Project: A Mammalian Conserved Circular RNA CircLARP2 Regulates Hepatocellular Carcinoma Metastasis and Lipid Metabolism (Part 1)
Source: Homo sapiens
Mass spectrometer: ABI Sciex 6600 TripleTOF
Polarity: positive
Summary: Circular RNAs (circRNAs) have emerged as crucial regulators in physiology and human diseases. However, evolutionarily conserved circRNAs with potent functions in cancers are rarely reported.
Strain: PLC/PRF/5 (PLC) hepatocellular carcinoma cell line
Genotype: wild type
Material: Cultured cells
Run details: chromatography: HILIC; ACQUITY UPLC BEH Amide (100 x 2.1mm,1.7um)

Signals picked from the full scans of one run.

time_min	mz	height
12.57	1504.2016	2.3e6
12.57	667.5260	2.1e6
12.59	1460.1398	2.0e7
12.59	828.6882	8.5e6
12.59	798.5982	6.1e6
12.59	1347.8472	5.0e6
12.59	654.5784	4.2e6
12.59	632.5966	3.8e6
12.59	1482.1208	3.7e6
12.59	1486.1553	3.4e6
12.59	1530.2191	3.3e6
12.59	831.6936	2.6e6
12.59	1490.1512	2.3e6
12.61	826.6653	3.0e7
12.61	786.6359	2.6e7
12.61	625.4425	2.6e7
12.61	780.5884	2.1e7
12.61	392.2916	1.7e7
12.61	802.6886	1.3e7
12.61	614.5861	1.3e7
12.61	944.7084	1.2e7
12.61	1227.8966	6.6e6
12.61	462.2970	6.5e6
12.61	792.6335	5.7e6
12.61	641.4168	5.6e6
12.61	810.6814	4.0e6
12.61	1325.8655	4.0e6
12.61	1010.6875	3.9e6
12.61	640.6221	3.7e6
12.61	340.2921	3.6e6
12.61	770.6476	2.9e6
12.61	1510.1534	2.6e6
12.61	888.6839	2.3e6
12.61	709.5140	2.2e6
12.61	1724.2840	2.1e6
12.61	590.5852	2.0e6
12.61	786.2506	2.0e6
12.61	802.5687	2.0e6
12.61	387.2882	1.9e6
12.61	849.7015	1.9e6
